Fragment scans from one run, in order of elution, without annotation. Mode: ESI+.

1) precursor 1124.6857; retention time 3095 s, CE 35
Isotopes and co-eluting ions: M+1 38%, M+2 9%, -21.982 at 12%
mz: [994.6096, 995.6528, 1065.6760, 1066.6129, 1105.7837, 1106.6547]
intensity: [402, 437, 3701, 10000, 993, 2041]

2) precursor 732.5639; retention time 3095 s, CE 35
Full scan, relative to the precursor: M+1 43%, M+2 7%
mz: [552.5132, 570.3807, 620.5181]
intensity: [983, 10000, 975]

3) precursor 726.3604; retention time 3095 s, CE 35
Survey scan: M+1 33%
mz: [287.0321, 350.0388, 352.1072, 353.2210, 371.4005, 383.1138, 383.7502, 397.2499, 401.0973, 447.2932, 448.2635, 487.1626, 523.8130, 542.0452, 557.2848, 572.6387, 582.8648, 583.8128, 593.5337, 596.2831, 605.4550, 609.3153, 612.3862, 613.5466, 614.5098, 623.8271, 627.3412, 628.6910, 631.4842, 632.6235, 635.8369, 639.7422, 678.7390, 690.5234, 707.1555, 708.3198]
intensity: [1279, 791, 479, 2637, 868, 1841, 410, 1344, 1719, 652, 2029, 782, 519, 893, 3826, 1002, 2839, 410, 685, 5381, 616, 3533, 1482, 10000, 2610, 2357, 2092, 931, 1731, 721, 3286, 409, 1558, 1215, 7246, 5107]

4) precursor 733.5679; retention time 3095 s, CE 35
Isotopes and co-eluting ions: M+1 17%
mz: [521.4202, 553.3493, 570.6389, 571.4904, 621.4258, 622.4764, 635.5017, 715.4258]
intensity: [585, 645, 2976, 10000, 1692, 779, 422, 1219]

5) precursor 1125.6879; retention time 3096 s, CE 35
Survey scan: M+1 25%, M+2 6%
mz: [995.6934, 996.6365, 1066.6488, 1067.6444, 1097.7313, 1106.6129, 1107.6553]
intensity: [586, 673, 8228, 10000, 469, 1893, 2759]

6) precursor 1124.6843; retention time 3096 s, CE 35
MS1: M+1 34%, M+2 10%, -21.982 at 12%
mz: [994.7991, 995.6495, 1065.6404, 1066.6366, 1105.6384, 1106.6573]
intensity: [459, 608, 3545, 10000, 730, 2490]

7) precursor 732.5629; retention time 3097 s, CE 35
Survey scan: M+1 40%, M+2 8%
mz: [552.5239, 570.3757, 620.5324]
intensity: [895, 10000, 1087]

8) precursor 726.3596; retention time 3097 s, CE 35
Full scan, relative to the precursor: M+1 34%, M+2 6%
mz: [311.3490, 341.4178, 357.1000, 358.2566, 390.4194, 395.3955, 413.2347, 427.6922, 466.3311, 496.3082, 501.5450, 505.5778, 516.5171, 522.1946, 524.6014, 533.2742, 538.4356, 543.5352, 558.5812, 582.7396, 583.6301, 597.5731, 608.2761, 609.4919, 613.2394, 614.6129, 627.6672, 630.5730, 639.4823, 641.4197, 669.0322, 690.5402, 706.9748, 707.8069, 708.4994, 709.6381]
intensity: [2637, 2004, 1037, 1143, 2109, 984, 2012, 6074, 1037, 1776, 1555, 1323, 1353, 3401, 5220, 1769, 2135, 2815, 1315, 2769, 2556, 2340, 1296, 1090, 10000, 5664, 8442, 2465, 3604, 3508, 2192, 1201, 4976, 7471, 1300, 1661]

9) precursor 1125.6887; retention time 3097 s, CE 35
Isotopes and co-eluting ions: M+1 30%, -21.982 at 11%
mz: [995.6267, 996.6088, 1066.6227, 1067.6201, 1097.7260, 1106.6406, 1107.6501]
intensity: [716, 600, 10000, 9478, 433, 2197, 2605]

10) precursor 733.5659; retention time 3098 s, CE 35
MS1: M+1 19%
mz: [343.2524, 450.4096, 453.3000, 521.2526, 534.5855, 570.3831, 571.3743, 573.7947, 592.9127, 595.7322, 612.1599, 620.4095, 621.3661, 635.4929, 706.5910, 715.4858, 716.6113]
intensity: [486, 482, 2041, 1395, 437, 3601, 10000, 1694, 458, 494, 1039, 592, 2480, 2159, 526, 616, 677]

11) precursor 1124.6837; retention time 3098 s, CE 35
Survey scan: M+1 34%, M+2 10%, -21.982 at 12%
mz: [994.6052, 995.7003, 1038.7240, 1065.6975, 1066.6460, 1105.6954, 1106.6560]
intensity: [753, 640, 439, 10000, 9307, 2252, 2494]

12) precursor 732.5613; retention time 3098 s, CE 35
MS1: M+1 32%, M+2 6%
mz: [552.3692, 570.3895, 620.3602]
intensity: [1092, 10000, 1864]

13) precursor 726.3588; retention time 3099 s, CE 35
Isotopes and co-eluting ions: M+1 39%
mz: [265.1372, 291.1881, 353.3430, 375.4036, 389.3875, 404.2610, 406.3843, 429.4961, 433.1938, 470.2676, 471.5758, 473.3843, 480.4276, 489.4114, 496.9880, 499.7898, 527.5196, 538.5587, 543.0340, 585.5576, 596.5236, 608.7009, 612.4660, 613.4739, 614.5032, 624.7648, 627.4636, 637.5079, 641.2631, 648.2097, 690.5735, 693.6966, 694.3196, 698.5290, 707.5211, 708.5894]
intensity: [839, 1471, 1726, 1412, 872, 753, 820, 853, 667, 671, 944, 947, 568, 928, 693, 714, 866, 897, 739, 1510, 791, 839, 1085, 10000, 2261, 974, 2230, 721, 692, 1136, 899, 1169, 1440, 567, 5791, 2075]

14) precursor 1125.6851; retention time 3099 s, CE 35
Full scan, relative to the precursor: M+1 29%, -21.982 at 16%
mz: [995.6338, 996.5981, 1066.5881, 1067.6279, 1106.6299, 1107.6615]
intensity: [740, 424, 10000, 6440, 2258, 1694]

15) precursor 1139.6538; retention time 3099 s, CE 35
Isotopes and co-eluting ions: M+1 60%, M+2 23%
mz: [1010.5334, 1080.9886, 1081.6165, 1121.5964]
intensity: [494, 566, 10000, 3970]

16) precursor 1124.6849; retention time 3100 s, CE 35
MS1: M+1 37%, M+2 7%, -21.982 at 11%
mz: [994.5608, 995.5857, 1065.6270, 1066.6349, 1096.7325, 1105.7819, 1106.6946]
intensity: [438, 820, 5581, 10000, 419, 1519, 2078]

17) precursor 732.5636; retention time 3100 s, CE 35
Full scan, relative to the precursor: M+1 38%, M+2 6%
mz: [552.4316, 570.4329, 620.4336, 714.6046]
intensity: [1062, 10000, 2034, 623]

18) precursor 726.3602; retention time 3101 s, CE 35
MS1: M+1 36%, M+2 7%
mz: [303.1352, 315.2595, 371.6883, 388.3166, 390.3297, 401.4424, 413.2528, 414.6942, 429.1891, 468.5649, 471.4811, 517.3281, 557.4718, 558.2951, 582.5670, 596.4748, 597.5413, 606.7683, 609.3730, 612.4539, 613.3735, 614.1217, 614.8862, 622.0788, 627.3690, 637.4445, 639.3801, 640.4116, 644.6526, 662.2585, 672.7016, 678.4117, 697.3610, 707.4144, 708.2514, 718.3057]
intensity: [2095, 975, 2517, 1033, 2421, 2722, 1740, 1538, 2583, 1204, 1093, 2150, 1027, 1342, 1121, 4456, 3845, 2217, 2349, 3721, 9575, 4512, 2028, 1289, 2800, 2031, 1058, 1349, 1908, 1484, 1091, 1324, 2065, 8623, 10000, 4050]

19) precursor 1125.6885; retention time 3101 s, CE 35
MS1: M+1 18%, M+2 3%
mz: [995.5502, 996.6104, 1039.6053, 1065.9281, 1066.7240, 1067.6478, 1097.6550, 1106.5990, 1107.6899]
intensity: [469, 732, 492, 1000, 6934, 10000, 427, 1543, 2722]

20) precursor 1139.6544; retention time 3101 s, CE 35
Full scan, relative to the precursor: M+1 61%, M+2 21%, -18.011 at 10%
mz: [1010.5206, 1081.5905, 1121.6185]
intensity: [479, 10000, 3921]

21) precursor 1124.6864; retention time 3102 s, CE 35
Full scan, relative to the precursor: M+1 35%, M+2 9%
mz: [994.5134, 995.5715, 1038.6603, 1065.6730, 1066.6414, 1105.6471, 1106.6096]
intensity: [642, 824, 502, 8877, 10000, 1926, 2563]

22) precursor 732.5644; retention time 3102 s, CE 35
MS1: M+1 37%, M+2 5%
mz: [552.6503, 570.3979, 620.4318, 714.6558]
intensity: [847, 10000, 3076, 536]

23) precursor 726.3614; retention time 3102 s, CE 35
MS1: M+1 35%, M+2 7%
mz: [263.1053, 315.0673, 321.1705, 337.3995, 357.3214, 395.0430, 409.3605, 421.3831, 442.6688, 448.2731, 464.0367, 465.2968, 487.4158, 497.3432, 498.5139, 502.5386, 522.2103, 580.8624, 584.4839, 596.6256, 611.8022, 612.4178, 613.5922, 614.4975, 622.3198, 627.6807, 628.6981, 638.6032, 640.2405, 641.2465, 654.2486, 655.3746, 670.4770, 707.0689, 707.7737, 708.7244]
intensity: [938, 972, 1092, 850, 462, 734, 1323, 617, 2312, 660, 1206, 500, 815, 620, 580, 775, 930, 1088, 1871, 3643, 462, 4246, 10000, 2354, 1837, 1696, 501, 1808, 4182, 659, 1698, 4851, 540, 7090, 3735, 1859]

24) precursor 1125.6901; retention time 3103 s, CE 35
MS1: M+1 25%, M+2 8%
mz: [995.6256, 996.7377, 1066.6017, 1067.5942, 1097.6826, 1106.6003, 1107.6290]
intensity: [443, 710, 6343, 10000, 413, 1302, 2717]

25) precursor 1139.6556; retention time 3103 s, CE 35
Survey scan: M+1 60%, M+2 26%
mz: [1010.5662, 1081.5610, 1121.5850]
intensity: [482, 10000, 3987]

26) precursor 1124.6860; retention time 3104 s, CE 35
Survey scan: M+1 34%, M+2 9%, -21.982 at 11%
mz: [994.5671, 995.6073, 1065.6365, 1066.6283, 1105.6344, 1106.6477]
intensity: [571, 629, 7559, 10000, 1630, 2595]

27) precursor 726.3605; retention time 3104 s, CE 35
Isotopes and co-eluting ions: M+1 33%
mz: [371.1943, 415.2797, 431.6720, 441.4883, 442.3128, 476.2994, 477.1943, 488.4301, 509.3572, 518.3203, 524.3047, 531.4141, 558.7368, 583.7758, 595.7031, 611.3072, 612.5862, 613.4924, 614.3837, 627.4595, 631.0028, 666.2781, 669.1578, 697.3856, 699.3900, 707.1796, 709.3377]
intensity: [1036, 684, 629, 1257, 1587, 903, 408, 1709, 2195, 527, 546, 923, 439, 931, 440, 573, 1300, 10000, 7310, 1741, 2223, 1842, 505, 903, 972, 9346, 850]

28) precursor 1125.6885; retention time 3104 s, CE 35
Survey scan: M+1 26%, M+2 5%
mz: [996.5491, 1065.8545, 1066.7689, 1067.6420, 1106.6331, 1107.6274]
intensity: [663, 576, 4707, 10000, 671, 2859]

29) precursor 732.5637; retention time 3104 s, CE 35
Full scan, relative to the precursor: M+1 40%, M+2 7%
mz: [499.0334, 552.5001, 570.4304, 611.2569, 620.3867, 714.7292]
intensity: [468, 1152, 10000, 535, 2961, 628]

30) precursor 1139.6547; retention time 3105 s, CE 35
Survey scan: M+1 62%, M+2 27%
mz: [1081.5929, 1121.6130]
intensity: [10000, 3215]

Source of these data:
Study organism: Brassica oleracea var. capitata
Acquired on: LTQ-FT (Thermo Fisher Scientific)
Sample: cultivar: Satsuki Jouou; organism: Brassica oleracea var. capitata; tissue: leaf
Title: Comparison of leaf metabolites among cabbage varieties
